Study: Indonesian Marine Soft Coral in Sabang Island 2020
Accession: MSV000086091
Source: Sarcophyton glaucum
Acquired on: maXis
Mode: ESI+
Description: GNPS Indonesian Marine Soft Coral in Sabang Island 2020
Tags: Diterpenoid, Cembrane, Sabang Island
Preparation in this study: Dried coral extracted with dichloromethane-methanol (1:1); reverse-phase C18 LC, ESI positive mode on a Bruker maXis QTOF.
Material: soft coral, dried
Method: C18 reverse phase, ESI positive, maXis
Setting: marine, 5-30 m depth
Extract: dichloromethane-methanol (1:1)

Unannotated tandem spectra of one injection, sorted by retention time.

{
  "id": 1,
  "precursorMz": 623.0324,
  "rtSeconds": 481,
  "peak_list": [[331.945,10],[339.183,5],[351.952,6],[393.965,16],[413.970,9],[415.966,12],[455.982,14],[457.979,5],[475.989,13],[477.987,30],[540.004,78],[541.007,10],[558.014,24],[623.031,100]]
}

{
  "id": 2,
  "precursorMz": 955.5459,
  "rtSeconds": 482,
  "peak_list": [[184.054,2],[331.217,2],[339.182,1],[341.202,1],[347.083,1],[355.222,2],[359.246,3],[643.424,1],[653.318,8],[654.327,2],[679.337,2],[705.347,2],[793.493,2],[955.544,100]]
}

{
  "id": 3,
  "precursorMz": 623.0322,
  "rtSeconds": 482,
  "peak_list": [[331.946,7],[341.199,7],[351.949,7],[393.963,18],[413.971,11],[415.968,9],[455.983,15],[475.990,16],[477.985,30],[540.005,85],[541.005,8],[558.015,25],[581.434,6],[623.032,100]]
}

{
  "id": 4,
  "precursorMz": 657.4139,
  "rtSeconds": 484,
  "peak_list": [[325.168,18],[327.220,14],[339.183,68],[340.190,34],[341.199,74],[342.204,18],[355.180,50],[355.211,16],[356.184,16],[357.195,43],[371.176,15],[373.192,17],[655.401,52],[657.414,100]]
}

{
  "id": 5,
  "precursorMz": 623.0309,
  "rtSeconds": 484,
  "peak_list": [[331.945,10],[339.185,6],[341.201,10],[393.963,17],[413.971,12],[415.966,8],[455.982,13],[457.981,5],[475.991,14],[477.985,26],[540.003,80],[541.008,9],[558.015,24],[623.031,100]]
}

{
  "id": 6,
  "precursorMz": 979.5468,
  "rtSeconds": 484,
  "peak_list": [[184.054,7],[339.188,6],[341.198,9],[343.217,7],[643.431,4],[657.409,3],[659.428,5],[661.431,4],[677.319,10],[705.346,7],[975.638,5],[976.633,8],[977.636,9],[979.546,100]]
}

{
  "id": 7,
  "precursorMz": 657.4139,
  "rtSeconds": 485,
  "peak_list": [[325.168,9],[327.219,11],[339.184,52],[340.189,21],[341.200,100],[342.203,24],[343.212,10],[355.180,41],[356.182,8],[357.196,22],[371.176,10],[373.190,16],[655.400,31],[657.415,88]]
}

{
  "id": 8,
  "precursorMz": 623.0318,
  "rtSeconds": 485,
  "peak_list": [[289.931,5],[331.944,9],[351.952,7],[393.964,21],[413.971,12],[415.966,11],[455.983,17],[457.978,7],[475.989,20],[477.984,32],[540.004,93],[541.004,10],[558.015,30],[623.032,100]]
}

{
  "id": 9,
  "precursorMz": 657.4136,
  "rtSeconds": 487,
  "peak_list": [[339.184,30],[340.190,12],[341.200,100],[342.203,20],[343.212,9],[353.200,8],[355.179,28],[355.213,8],[356.182,7],[357.195,17],[371.174,9],[373.191,11],[655.402,19],[657.415,73]]
}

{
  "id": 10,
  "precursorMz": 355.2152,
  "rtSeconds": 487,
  "peak_list": [[109.040,3],[123.096,4],[130.979,3],[131.060,3],[145.079,2],[149.074,4],[161.111,2],[163.126,3],[171.096,2],[230.124,4],[311.305,3],[313.141,2],[331.201,2],[355.215,100]]
}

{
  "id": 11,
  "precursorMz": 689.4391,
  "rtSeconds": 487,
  "peak_list": [[311.187,22],[339.184,14],[341.166,17],[341.199,100],[342.204,31],[355.179,27],[357.196,23],[369.195,19],[370.203,40],[371.210,52],[373.225,12],[686.411,15],[687.428,35],[689.438,35]]
}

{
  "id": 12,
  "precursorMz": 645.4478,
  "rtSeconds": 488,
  "peak_list": [[264.255,12],[325.203,12],[341.199,58],[342.202,35],[343.213,13],[357.195,13],[359.210,13],[502.495,16],[520.506,20],[521.509,8],[522.522,9],[642.422,36],[643.431,100],[645.447,69]]
}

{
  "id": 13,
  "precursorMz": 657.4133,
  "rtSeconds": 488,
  "peak_list": [[310.178,11],[325.166,13],[325.205,13],[339.183,52],[340.190,27],[341.199,75],[342.201,16],[343.215,19],[355.179,38],[357.195,32],[371.176,16],[373.191,13],[655.404,46],[657.415,100]]
}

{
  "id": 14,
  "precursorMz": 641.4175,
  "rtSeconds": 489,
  "peak_list": [[324.198,8],[325.203,9],[338.176,4],[339.185,7],[341.199,100],[342.205,22],[343.211,5],[355.180,9],[357.195,21],[359.209,5],[520.506,5],[639.402,27],[641.417,63]]
}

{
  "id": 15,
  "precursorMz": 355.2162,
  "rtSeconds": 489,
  "peak_list": [[81.043,3],[93.043,3],[107.057,3],[119.060,4],[123.055,3],[133.077,3],[151.058,3],[156.071,3],[159.093,4],[173.073,3],[213.070,2],[271.993,3],[312.308,3],[355.216,100]]
}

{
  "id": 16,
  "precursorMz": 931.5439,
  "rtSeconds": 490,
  "peak_list": [[184.054,2],[566.560,3],[567.546,1],[613.422,1],[655.331,6],[656.336,2],[679.331,8],[680.341,2],[765.459,1],[769.489,2],[928.699,1],[929.551,1],[929.635,1],[931.545,100]]
}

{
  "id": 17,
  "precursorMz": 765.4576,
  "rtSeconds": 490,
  "peak_list": [[184.055,84],[489.243,14],[490.246,5],[517.274,12],[518.275,4],[765.457,100]]
}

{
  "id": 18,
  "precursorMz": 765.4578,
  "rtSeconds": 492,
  "peak_list": [[184.055,100],[185.057,5],[428.369,5],[489.242,8],[517.275,6],[765.458,48]]
}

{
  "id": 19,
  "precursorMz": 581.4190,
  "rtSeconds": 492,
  "peak_list": [[105.044,57],[119.060,92],[121.076,100],[133.077,75],[145.079,93],[157.081,90],[159.096,67],[171.098,66],[173.112,97],[183.098,83],[195.100,66],[197.114,66],[209.115,85],[275.169,57]]
}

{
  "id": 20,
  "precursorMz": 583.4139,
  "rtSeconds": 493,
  "peak_list": [[119.061,59],[133.078,53],[143.064,51],[145.079,65],[147.095,44],[157.080,100],[159.095,47],[171.096,56],[173.112,61],[183.098,64],[195.099,49],[197.114,49],[199.131,46],[209.116,69]]
}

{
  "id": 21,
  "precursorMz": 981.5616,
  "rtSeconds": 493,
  "peak_list": [[159.094,1],[184.053,1],[655.396,1],[679.331,8],[680.333,3],[681.340,1],[705.345,3],[706.353,1],[819.514,1],[977.619,1],[978.650,2],[979.577,1],[979.657,2],[981.561,100]]
}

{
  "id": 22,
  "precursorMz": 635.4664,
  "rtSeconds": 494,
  "peak_list": [[105.043,53],[107.060,66],[119.060,43],[133.079,69],[145.080,78],[147.094,65],[159.096,76],[161.113,53],[173.114,50],[267.198,50],[324.193,52],[333.233,78],[632.445,68],[633.435,100]]
}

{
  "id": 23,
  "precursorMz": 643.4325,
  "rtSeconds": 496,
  "peak_list": [[325.201,10],[327.218,6],[328.255,6],[339.183,9],[341.199,17],[355.177,11],[357.194,26],[500.481,6],[502.495,11],[520.506,6],[640.409,13],[640.515,7],[641.417,100],[643.433,86]]
}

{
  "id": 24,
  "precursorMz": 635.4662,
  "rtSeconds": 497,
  "peak_list": [[119.061,36],[133.078,34],[135.094,46],[145.079,29],[147.095,31],[161.110,33],[173.113,26],[215.162,33],[307.215,100],[311.227,30],[385.267,29],[632.444,35],[633.435,47],[635.464,84]]
}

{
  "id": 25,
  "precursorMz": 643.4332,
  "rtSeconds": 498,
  "peak_list": [[309.208,4],[325.202,8],[339.183,6],[341.200,17],[355.180,7],[357.196,56],[358.201,15],[388.198,6],[640.408,5],[640.515,4],[641.418,100],[643.433,57]]
}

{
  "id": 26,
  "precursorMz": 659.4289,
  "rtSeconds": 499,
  "peak_list": [[325.204,13],[327.183,9],[339.184,50],[340.189,18],[341.200,34],[342.201,11],[343.215,11],[355.179,23],[357.195,27],[359.209,9],[371.178,12],[656.419,17],[657.418,59],[659.430,100]]
}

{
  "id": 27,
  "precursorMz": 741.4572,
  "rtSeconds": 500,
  "peak_list": [[104.081,3],[132.079,2],[184.055,35],[307.217,2],[491.259,30],[492.263,9],[493.267,2],[555.495,2],[613.558,2],[614.561,2],[681.477,1],[738.552,4],[739.560,2],[741.458,100]]
}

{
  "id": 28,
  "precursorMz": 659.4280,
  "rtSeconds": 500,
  "peak_list": [[309.171,10],[325.206,9],[339.184,66],[340.189,19],[341.199,42],[342.203,8],[343.215,9],[355.178,17],[356.186,11],[357.195,25],[371.173,9],[656.422,14],[657.421,48],[659.429,100]]
}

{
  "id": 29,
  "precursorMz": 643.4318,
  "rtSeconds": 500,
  "peak_list": [[325.204,21],[339.183,7],[341.199,34],[342.204,10],[343.215,5],[355.179,9],[357.196,16],[388.195,14],[502.494,6],[520.505,8],[640.408,6],[640.513,8],[641.418,67],[643.433,100]]
}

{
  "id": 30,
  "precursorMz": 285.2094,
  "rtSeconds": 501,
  "peak_list": [[93.042,78],[105.043,98],[107.060,86],[119.060,100],[121.077,55],[131.062,62],[133.077,68],[145.078,69],[147.095,51],[157.079,64],[159.097,65],[161.112,48],[171.096,68],[285.209,73]]
}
